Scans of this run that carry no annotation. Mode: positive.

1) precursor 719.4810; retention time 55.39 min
mz:704.3718 int:6
mz:677.2506 int:7
mz:597.6738 int:8
mz:590.5820 int:6
mz:407.8902 int:7
mz:402.4256 int:7
mz:353.1885 int:9
mz:308.1302 int:5
mz:308.1152 int:5
mz:247.1794 int:6
mz:246.3008 int:6
mz:218.0762 int:6
mz:185.0785 int:13
mz:184.0752 int:100
mz:183.9369 int:6
mz:183.0840 int:7
mz:170.0008 int:7
mz:163.1142 int:8
mz:130.8241 int:5
mz:106.8593 int:7
mz:99.9345 int:5

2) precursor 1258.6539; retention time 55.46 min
mz:1241.1758 int:58
mz:1240.5422 int:100
mz:1223.8810 int:47
mz:1214.9625 int:31
mz:1212.2524 int:39
mz:1168.0360 int:35
mz:1110.6276 int:53
mz:1052.7013 int:25
mz:979.7540 int:25
mz:975.9674 int:20
mz:862.4733 int:31
mz:455.3025 int:14

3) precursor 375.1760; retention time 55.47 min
mz:375.1761 int:41
mz:319.1127 int:100
mz:263.0497 int:68

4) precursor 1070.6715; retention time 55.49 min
mz:1061.9043 int:25
mz:1053.1211 int:38
mz:1041.8723 int:6
mz:1038.8831 int:8
mz:1036.2791 int:6
mz:1035.1804 int:11
mz:1033.2982 int:7
mz:1026.9730 int:10
mz:1015.7225 int:13
mz:1014.8025 int:100
mz:1013.8290 int:55
mz:1006.0837 int:11
mz:998.9543 int:20
mz:985.8887 int:18
mz:967.8596 int:12
mz:958.5999 int:19
mz:936.2726 int:6
mz:934.0303 int:12
mz:931.6255 int:9
mz:897.7595 int:26
mz:867.6045 int:8
mz:853.6836 int:17
mz:786.7728 int:9
mz:784.7793 int:9
mz:772.8109 int:13
mz:770.9441 int:9
mz:769.9208 int:7
mz:762.9401 int:7
mz:760.7677 int:15
mz:575.6308 int:9
mz:546.4199 int:6
mz:453.0997 int:10
mz:432.4370 int:5
mz:392.4427 int:9
mz:355.1861 int:20
mz:337.2632 int:6

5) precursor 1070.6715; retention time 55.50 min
mz:1052.7096 int:39
mz:1034.3165 int:12
mz:1027.1914 int:14
mz:1015.4008 int:19
mz:1014.7207 int:100
mz:1013.6511 int:13
mz:979.4885 int:7
mz:963.5884 int:9
mz:961.7424 int:7
mz:958.7001 int:46
mz:957.5779 int:11
mz:952.8331 int:10
mz:951.6305 int:10
mz:883.8301 int:8
mz:859.6722 int:7
mz:851.5669 int:16
mz:834.8634 int:11
mz:800.8678 int:11
mz:796.1957 int:16
mz:784.7601 int:20
mz:783.6199 int:11
mz:773.8031 int:11
mz:771.5767 int:9
mz:757.7252 int:8
mz:731.6748 int:10
mz:709.7893 int:9
mz:699.6453 int:20
mz:694.6658 int:9
mz:643.4338 int:10
mz:638.3418 int:7
mz:621.4437 int:11
mz:609.3093 int:19
mz:552.5153 int:16
mz:449.4093 int:8
mz:350.1077 int:11
mz:255.1517 int:32

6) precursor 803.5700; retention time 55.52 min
mz:797.7517 int:5
mz:742.3196 int:5
mz:583.8670 int:6
mz:566.1017 int:6
mz:453.1295 int:6
mz:422.1034 int:6
mz:282.2293 int:5
mz:263.0488 int:8
mz:221.1822 int:13
mz:220.1799 int:81
mz:219.1765 int:100
mz:153.1278 int:5
mz:130.0785 int:4
mz:129.0358 int:5
mz:105.0311 int:4

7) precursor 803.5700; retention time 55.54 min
mz:786.5642 int:41
mz:785.7556 int:12
mz:784.9094 int:6
mz:730.4241 int:14
mz:729.4222 int:6
mz:562.3884 int:4
mz:561.3576 int:5
mz:505.3026 int:2
mz:221.1018 int:20
mz:220.1135 int:70
mz:219.1089 int:100
mz:204.1116 int:6
mz:203.1266 int:7

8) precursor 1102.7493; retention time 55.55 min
mz:1084.6776 int:100
mz:1074.9001 int:55
mz:1069.6852 int:43
mz:1058.7582 int:24
mz:1044.8776 int:24
mz:1039.5199 int:75
mz:1024.3634 int:48
mz:1022.0079 int:23
mz:1002.4841 int:47
mz:987.6135 int:91
mz:970.8722 int:83
mz:929.7996 int:13
mz:920.6309 int:75
mz:896.9021 int:80
mz:859.8975 int:91
mz:816.3243 int:34
mz:808.5653 int:33
mz:790.2784 int:62
mz:685.5941 int:19
mz:670.5377 int:51
mz:661.6798 int:20
mz:584.6127 int:32
mz:573.7344 int:12
mz:519.6688 int:97
mz:465.3773 int:20
mz:417.4547 int:26
mz:401.1525 int:43

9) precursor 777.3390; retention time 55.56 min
mz:760.3892 int:50
mz:759.3503 int:100
mz:733.8668 int:3
mz:731.6948 int:3
mz:721.4878 int:14
mz:720.5182 int:3
mz:718.6475 int:4
mz:717.9351 int:3
mz:716.7737 int:2
mz:703.6808 int:3
mz:689.4985 int:2
mz:678.6829 int:2
mz:628.7363 int:3
mz:622.4328 int:2
mz:607.3599 int:2
mz:392.3104 int:3
mz:391.3122 int:4
mz:390.2254 int:13
mz:387.3418 int:3
mz:361.3102 int:5
mz:325.3716 int:2
mz:313.2935 int:5
mz:295.2083 int:24
mz:293.7095 int:2
mz:268.2536 int:2

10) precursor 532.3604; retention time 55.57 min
mz:487.3020 int:5
mz:431.2393 int:32
mz:375.1761 int:100
mz:319.1126 int:12

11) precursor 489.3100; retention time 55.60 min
mz:433.2692 int:100
mz:432.3640 int:34
mz:431.4864 int:4
mz:377.1883 int:13
mz:376.2089 int:8

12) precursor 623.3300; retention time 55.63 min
mz:623.3231 int:100
mz:567.2520 int:1
mz:566.2578 int:1
mz:510.1950 int:1
mz:435.1645 int:11
mz:434.1616 int:26
mz:433.1586 int:16
mz:416.1813 int:1
mz:379.1007 int:1
mz:378.0992 int:3
mz:377.0962 int:3
mz:352.1788 int:1
mz:322.0349 int:1
mz:321.0318 int:1
mz:296.1153 int:1
mz:295.1120 int:1
mz:280.1196 int:1
mz:279.1177 int:1
mz:245.0002 int:3
mz:240.0538 int:1
mz:239.0497 int:1
mz:223.0542 int:1
mz:190.1692 int:1
mz:189.1652 int:1
mz:148.1217 int:3
mz:147.1184 int:3

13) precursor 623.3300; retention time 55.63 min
mz:567.3279 int:32
mz:566.3477 int:15
mz:565.3835 int:3
mz:511.2519 int:11
mz:510.2823 int:11
mz:509.2640 int:2
mz:454.2386 int:3
mz:435.1985 int:6
mz:434.2088 int:23
mz:433.2216 int:16
mz:417.2232 int:100
mz:416.3376 int:4
mz:378.2246 int:3
mz:377.1728 int:3
mz:361.1231 int:15
mz:352.2905 int:2
mz:337.2297 int:3
mz:336.2117 int:4
mz:335.2569 int:2
mz:279.2226 int:2
mz:273.2441 int:2
mz:272.2333 int:3
mz:271.2684 int:2

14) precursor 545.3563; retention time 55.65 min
mz:489.2968 int:100
mz:460.3006 int:4
mz:433.2293 int:10
mz:406.1921 int:4
mz:375.1614 int:8
mz:367.1487 int:12
mz:349.1407 int:6
mz:241.9300 int:4
mz:211.0994 int:4
mz:189.1531 int:5
mz:172.8807 int:4
mz:134.1295 int:5

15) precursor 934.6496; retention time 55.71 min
mz:899.7139 int:7
mz:861.4954 int:6
mz:843.6594 int:8
mz:805.3691 int:33
mz:787.6051 int:16
mz:750.0350 int:4
mz:749.3108 int:100
mz:731.4572 int:27
mz:723.8689 int:3
mz:693.3765 int:26
mz:675.5654 int:8
mz:663.7803 int:4
mz:639.4843 int:5
mz:637.2655 int:4
mz:635.7803 int:2
mz:583.3798 int:4
mz:553.6990 int:2
mz:527.3264 int:4
mz:398.4868 int:2

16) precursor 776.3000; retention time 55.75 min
mz:774.2810 int:3
mz:539.5160 int:3
mz:520.0242 int:16
mz:480.3875 int:3
mz:476.0345 int:23
mz:344.8322 int:2
mz:317.0766 int:2
mz:312.2838 int:10
mz:311.2797 int:14
mz:310.2767 int:3
mz:294.2818 int:100
mz:270.8930 int:3
mz:264.8930 int:3
mz:253.9369 int:2
mz:252.0858 int:3
mz:238.8428 int:3
mz:235.7948 int:3
mz:224.2032 int:3
mz:208.8757 int:3
mz:185.0782 int:5
mz:184.0752 int:40
mz:156.1394 int:6
mz:148.1197 int:3
mz:131.1725 int:2
mz:126.0924 int:3
mz:112.0779 int:4

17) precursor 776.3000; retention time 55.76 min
mz:759.5355 int:10
mz:758.3414 int:100
mz:731.6429 int:2
mz:720.4719 int:3
mz:718.7408 int:3
mz:663.5862 int:3
mz:635.6722 int:4
mz:421.3434 int:3
mz:392.2549 int:3
mz:391.2502 int:2
mz:390.2611 int:10
mz:387.3602 int:4
mz:312.3094 int:31
mz:311.2711 int:12
mz:310.3044 int:4
mz:294.9624 int:3
mz:294.2495 int:90
mz:268.3238 int:10
mz:184.0425 int:6

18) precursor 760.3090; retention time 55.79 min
mz:760.3101 int:100
mz:508.0255 int:4
mz:314.3088 int:87
mz:184.0754 int:17

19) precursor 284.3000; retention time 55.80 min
mz:267.2784 int:100
mz:266.2434 int:60
mz:256.2697 int:8
mz:249.2428 int:56
mz:248.2366 int:33
mz:247.2891 int:13
mz:241.2077 int:3
mz:230.2867 int:3
mz:214.2559 int:5
mz:213.1874 int:3
mz:212.2271 int:3
mz:200.1847 int:3
mz:186.2323 int:6
mz:164.1639 int:5
mz:158.2059 int:9
mz:153.1701 int:3
mz:144.1464 int:2
mz:142.1382 int:2
mz:137.1373 int:3
mz:135.1107 int:3
mz:125.1454 int:4
mz:109.0517 int:4
mz:102.1321 int:5

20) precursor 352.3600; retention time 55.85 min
mz:335.3221 int:100
mz:334.3682 int:7
mz:333.3731 int:12
mz:317.2855 int:55
mz:296.3338 int:10
mz:282.2683 int:8
mz:240.2164 int:9
mz:226.1738 int:7
mz:219.2250 int:3
mz:212.1665 int:5
mz:198.1352 int:6
mz:184.1473 int:5
mz:177.1620 int:2
mz:170.1585 int:2
mz:156.1707 int:3
mz:149.0612 int:3
mz:142.1119 int:3
mz:135.1564 int:4
mz:125.1375 int:2
mz:114.0594 int:10
mz:109.0392 int:2
mz:97.1129 int:4
mz:95.1286 int:3
mz:81.0904 int:3

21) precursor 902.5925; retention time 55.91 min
mz:885.9659 int:47
mz:885.2976 int:48
mz:866.8792 int:14
mz:859.0269 int:10
mz:857.6992 int:25
mz:857.0712 int:10
mz:846.6450 int:13
mz:842.5142 int:12
mz:830.5789 int:7
mz:827.6477 int:10
mz:801.5385 int:13
mz:794.6021 int:6
mz:730.3715 int:7
mz:720.5022 int:11
mz:696.5885 int:12
mz:686.5344 int:7
mz:683.8282 int:6
mz:675.6604 int:6
mz:667.4318 int:10
mz:621.4545 int:34
mz:620.6256 int:9
mz:616.5095 int:8
mz:607.3964 int:5
mz:603.6073 int:100
mz:597.6025 int:15
mz:592.5959 int:7
mz:581.5400 int:6
mz:577.7667 int:8
mz:548.3625 int:6
mz:506.6182 int:11
mz:495.4252 int:7
mz:486.5673 int:33
mz:485.4500 int:23
mz:338.4087 int:14
mz:284.3454 int:8
mz:259.0991 int:6

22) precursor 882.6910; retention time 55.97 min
mz:866.8092 int:11
mz:866.0234 int:12
mz:864.8705 int:14
mz:864.1561 int:26
mz:847.8203 int:15
mz:839.6952 int:17
mz:836.7864 int:13
mz:828.7677 int:11
mz:827.6815 int:28
mz:824.6694 int:12
mz:823.6299 int:20
mz:822.6448 int:56
mz:821.5756 int:18
mz:799.4773 int:21
mz:758.3289 int:18
mz:729.2919 int:11
mz:708.5521 int:21
mz:700.6284 int:16
mz:665.3572 int:38
mz:664.3566 int:100
mz:637.7955 int:12
mz:626.6320 int:17
mz:625.6597 int:12
mz:609.7973 int:23
mz:606.3668 int:12
mz:601.5706 int:16
mz:581.6493 int:24
mz:576.2594 int:13
mz:535.7709 int:13
mz:532.4772 int:13
mz:507.4277 int:12
mz:483.4314 int:11
mz:446.1793 int:36
mz:415.3517 int:23
mz:341.2856 int:15
mz:256.2799 int:15

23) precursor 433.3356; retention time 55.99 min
mz:416.4704 int:3
mz:415.5023 int:7
mz:405.4775 int:2
mz:378.0597 int:4
mz:377.0945 int:17
mz:320.9309 int:6
mz:307.1561 int:27
mz:293.0816 int:25
mz:289.1241 int:100
mz:288.1644 int:2
mz:275.0225 int:99
mz:149.0723 int:13
mz:141.0477 int:69
mz:127.0833 int:57
mz:99.0793 int:22
mz:85.1045 int:43

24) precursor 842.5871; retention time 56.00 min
mz:825.6804 int:67
mz:824.8175 int:40
mz:818.3127 int:10
mz:812.3575 int:12
mz:797.8350 int:11
mz:787.6394 int:100
mz:786.8561 int:74
mz:784.7170 int:16
mz:782.9751 int:12
mz:761.9136 int:13
mz:757.5400 int:26
mz:712.6099 int:13
mz:683.7622 int:12
mz:681.3680 int:11
mz:669.7924 int:10
mz:656.5901 int:11
mz:636.5087 int:34
mz:625.5925 int:20
mz:624.6160 int:100
mz:623.8226 int:21
mz:601.4041 int:10
mz:571.9847 int:28
mz:563.3397 int:9
mz:524.2191 int:17
mz:503.0567 int:9
mz:502.3672 int:9
mz:426.2147 int:10
mz:406.3554 int:12
mz:367.2117 int:12
mz:356.7705 int:17
mz:354.7245 int:16
mz:298.3406 int:20
mz:257.2493 int:11
mz:244.2288 int:10
mz:231.1840 int:10
mz:227.2493 int:12

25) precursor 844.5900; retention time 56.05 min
mz:827.8225 int:24
mz:826.9214 int:32
mz:825.6843 int:21
mz:808.8796 int:18
mz:792.3931 int:13
mz:789.5531 int:15
mz:788.8872 int:14
mz:788.2698 int:100
mz:786.6376 int:18
mz:785.7125 int:16
mz:784.5558 int:13
mz:770.7623 int:18
mz:743.6218 int:46
mz:733.7334 int:13
mz:732.5369 int:14
mz:682.6034 int:10
mz:659.7916 int:10
mz:626.5872 int:47
mz:625.5665 int:18
mz:620.4557 int:26
mz:601.7026 int:10
mz:573.4980 int:11
mz:568.2220 int:10
mz:564.6771 int:10
mz:561.5566 int:19
mz:557.5823 int:9
mz:552.5645 int:14
mz:522.4974 int:9
mz:518.5510 int:10
mz:474.4222 int:14
mz:457.4456 int:9
mz:409.2842 int:13
mz:391.4503 int:10
mz:293.3187 int:10
mz:220.2045 int:11
mz:182.2206 int:22

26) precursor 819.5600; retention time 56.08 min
mz:802.7812 int:5
mz:802.0049 int:5
mz:792.0054 int:2
mz:784.5001 int:4
mz:775.2920 int:4
mz:774.3945 int:100
mz:763.5236 int:4
mz:746.6339 int:9
mz:745.8071 int:4
mz:690.5315 int:25
mz:689.5389 int:12
mz:688.5500 int:4
mz:634.4200 int:27
mz:633.4010 int:13
mz:602.4779 int:5
mz:578.4115 int:24
mz:577.3199 int:26
mz:576.3781 int:6
mz:556.3233 int:2
mz:527.5892 int:3
mz:220.2458 int:5
mz:219.1576 int:4

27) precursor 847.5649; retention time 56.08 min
mz:770.5180 int:7
mz:552.3488 int:13
mz:334.1796 int:8
mz:219.1765 int:100
mz:205.1607 int:19
mz:163.1134 int:4
mz:97.0658 int:9

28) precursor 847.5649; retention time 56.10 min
mz:812.6396 int:5
mz:798.4690 int:7
mz:771.3135 int:4
mz:770.5676 int:100
mz:580.4168 int:4
mz:574.3372 int:3
mz:552.3914 int:70
mz:524.3295 int:4
mz:468.2190 int:3
mz:219.1458 int:14

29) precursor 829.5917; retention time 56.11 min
mz:812.6140 int:6
mz:811.9392 int:6
mz:801.5527 int:6
mz:794.8782 int:3
mz:793.8844 int:3
mz:773.5457 int:8
mz:771.6907 int:2
mz:611.4863 int:2
mz:434.4305 int:2
mz:219.0898 int:100
mz:203.0282 int:9

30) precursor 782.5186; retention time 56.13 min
mz:346.1798 int:19
mz:303.1736 int:20
mz:260.1672 int:46
mz:219.1765 int:100
mz:203.1451 int:3
mz:184.0753 int:5

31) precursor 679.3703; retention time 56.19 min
mz:662.6207 int:64
mz:661.5677 int:100
mz:651.6174 int:20
mz:649.9111 int:24
mz:647.7562 int:53
mz:644.7005 int:69
mz:626.3242 int:18
mz:623.5985 int:61
mz:621.5118 int:62
mz:611.5635 int:27
mz:583.8177 int:18
mz:575.7097 int:53
mz:563.7654 int:40
mz:549.5310 int:65
mz:548.6043 int:24
mz:531.5605 int:31
mz:529.3711 int:65
mz:517.5175 int:26
mz:477.5108 int:39
mz:468.3646 int:23
mz:466.3611 int:21
mz:450.9666 int:17
mz:421.4832 int:22
mz:417.1376 int:28
mz:409.4187 int:52
mz:397.3431 int:27
mz:395.3377 int:17
mz:373.3900 int:71
mz:355.0130 int:20
mz:304.9554 int:16
mz:291.3266 int:20
mz:270.2592 int:18
mz:228.1029 int:18
mz:209.1401 int:17
mz:204.1156 int:17
mz:184.2323 int:51

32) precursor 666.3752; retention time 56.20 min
mz:621.3163 int:100
mz:565.2537 int:17
mz:509.1902 int:40
mz:453.1274 int:7
mz:433.1588 int:5
mz:335.1804 int:11
mz:279.1171 int:9
mz:271.2083 int:7
mz:223.0540 int:4
mz:215.1447 int:3

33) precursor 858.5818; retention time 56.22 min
mz:841.7635 int:38
mz:840.6371 int:18
mz:839.8677 int:13
mz:830.1646 int:8
mz:827.7335 int:11
mz:826.6741 int:7
mz:823.8684 int:11
mz:816.2998 int:10
mz:803.3221 int:9
mz:802.5557 int:100
mz:801.6283 int:21
mz:800.6573 int:36
mz:799.6970 int:27
mz:795.5582 int:10
mz:789.0507 int:8
mz:788.1136 int:22
mz:781.5719 int:8
mz:774.3689 int:20
mz:769.4717 int:12
mz:760.1917 int:19
mz:751.5443 int:9
mz:750.3076 int:9
mz:746.2113 int:26
mz:744.4664 int:8
mz:743.7645 int:8
mz:718.2673 int:9
mz:704.1881 int:7
mz:676.3789 int:8
mz:640.6678 int:12
mz:621.1142 int:11
mz:620.1547 int:90
mz:617.6116 int:8
mz:603.8015 int:9
mz:517.5985 int:7
mz:219.9740 int:12
mz:195.0477 int:20

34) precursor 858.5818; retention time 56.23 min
mz:841.6776 int:38
mz:840.9222 int:28
mz:839.8301 int:15
mz:823.6453 int:13
mz:813.5616 int:9
mz:803.5648 int:15
mz:802.5125 int:82
mz:801.7745 int:43
mz:800.6068 int:37
mz:799.6344 int:20
mz:798.7675 int:14
mz:797.7053 int:11
mz:795.9761 int:9
mz:781.7322 int:14
mz:774.3914 int:23
mz:769.5535 int:10
mz:760.2338 int:28
mz:752.1570 int:9
mz:746.1725 int:25
mz:744.7618 int:26
mz:733.2544 int:10
mz:732.2577 int:23
mz:729.5337 int:20
mz:728.2980 int:10
mz:718.2504 int:20
mz:704.1741 int:19
mz:690.2820 int:14
mz:676.3708 int:9
mz:643.8670 int:10
mz:640.4962 int:12
mz:634.1032 int:14
mz:621.0677 int:21
mz:620.0747 int:100
mz:576.1564 int:15
mz:219.1322 int:12
mz:195.0645 int:20

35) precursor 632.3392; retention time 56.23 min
mz:615.5247 int:4
mz:614.6559 int:4
mz:581.1266 int:4
mz:441.4178 int:17
mz:440.4134 int:50
mz:405.1567 int:3
mz:333.7930 int:3
mz:325.3141 int:14
mz:233.1919 int:3
mz:228.0315 int:3
mz:193.2059 int:3
mz:175.1540 int:7
mz:174.1506 int:100
mz:156.1398 int:15
mz:123.0868 int:4
mz:117.9880 int:4

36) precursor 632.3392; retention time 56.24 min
mz:615.5989 int:12
mz:614.6836 int:16
mz:613.6854 int:20
mz:600.6903 int:5
mz:597.7114 int:4
mz:597.0222 int:3
mz:587.7068 int:2
mz:577.0908 int:4
mz:576.3259 int:44
mz:575.4143 int:3
mz:574.7244 int:3
mz:569.5764 int:9
mz:568.6924 int:3
mz:531.4545 int:2
mz:520.2834 int:12
mz:496.0369 int:3
mz:470.5507 int:2
mz:463.7971 int:4
mz:441.4398 int:28
mz:440.4585 int:100
mz:427.3507 int:3
mz:387.3249 int:2
mz:380.2618 int:3
mz:373.1960 int:6
mz:367.3904 int:3
mz:363.3384 int:2
mz:350.4189 int:3
mz:347.4059 int:9
mz:341.2775 int:4
mz:293.2992 int:3
mz:283.3549 int:4
mz:264.3239 int:3
mz:255.2539 int:2
mz:175.1864 int:3
mz:174.1394 int:26
mz:163.1710 int:18

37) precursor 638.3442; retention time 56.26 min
mz:632.3109 int:4
mz:625.6340 int:4
mz:618.4443 int:4
mz:582.2516 int:100
mz:581.2505 int:18
mz:535.7251 int:4
mz:526.1879 int:28
mz:525.1698 int:7
mz:508.0432 int:3
mz:507.9573 int:4
mz:394.0946 int:6
mz:393.0935 int:6
mz:272.9682 int:3
mz:248.7857 int:4
mz:188.1294 int:4
mz:127.9222 int:4
mz:117.1029 int:3
mz:103.0852 int:3
mz:102.0184 int:3

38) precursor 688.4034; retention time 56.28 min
mz:672.5826 int:5
mz:671.5201 int:100
mz:670.5225 int:40
mz:656.7896 int:5
mz:652.4627 int:3
mz:632.4723 int:24
mz:630.7631 int:7
mz:628.6760 int:5
mz:625.6184 int:6
mz:616.6736 int:5
mz:615.6918 int:3
mz:590.5809 int:8
mz:567.5591 int:5
mz:549.6358 int:4
mz:520.1761 int:9
mz:519.2267 int:4
mz:506.4423 int:3
mz:483.4810 int:9
mz:470.3492 int:7
mz:435.1830 int:4
mz:433.2824 int:9
mz:432.0700 int:11
mz:429.9624 int:3
mz:429.0450 int:7
mz:423.2872 int:4
mz:409.4958 int:5
mz:395.4436 int:3
mz:381.3290 int:5
mz:366.4323 int:4
mz:364.3875 int:8
mz:362.3615 int:4
mz:350.9086 int:5
mz:313.3450 int:3
mz:299.2496 int:4
mz:295.0406 int:4
mz:272.2624 int:10

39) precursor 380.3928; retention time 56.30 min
mz:363.4070 int:8
mz:362.4021 int:14
mz:361.4126 int:5
mz:344.4047 int:5
mz:338.3819 int:7
mz:334.9068 int:3
mz:312.3652 int:5
mz:311.2875 int:5
mz:310.3400 int:13
mz:296.3135 int:14
mz:282.3504 int:19
mz:268.2786 int:12
mz:265.2560 int:10
mz:247.2467 int:22
mz:226.1964 int:15
mz:212.2237 int:16
mz:198.1832 int:8
mz:191.1981 int:3
mz:184.2235 int:5
mz:177.1704 int:2
mz:170.1791 int:2
mz:149.1756 int:3
mz:137.0771 int:2
mz:135.1641 int:2
mz:125.0597 int:3
mz:116.1494 int:100
mz:114.1490 int:4
mz:111.1214 int:2
mz:109.0939 int:2
mz:97.1299 int:2

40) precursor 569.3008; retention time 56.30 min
mz:569.3007 int:2
mz:513.2374 int:24
mz:457.1742 int:100
mz:401.1107 int:15

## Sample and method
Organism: Mus musculus
Instrument: LTQ Orbitrap Velos
Preparation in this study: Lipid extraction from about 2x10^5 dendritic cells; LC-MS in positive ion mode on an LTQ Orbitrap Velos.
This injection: method: lipidomics, positive mode, LTQ Orbitrap Velos; time: 0 h; treatment: untreated; material: dendritic cells
Dataset: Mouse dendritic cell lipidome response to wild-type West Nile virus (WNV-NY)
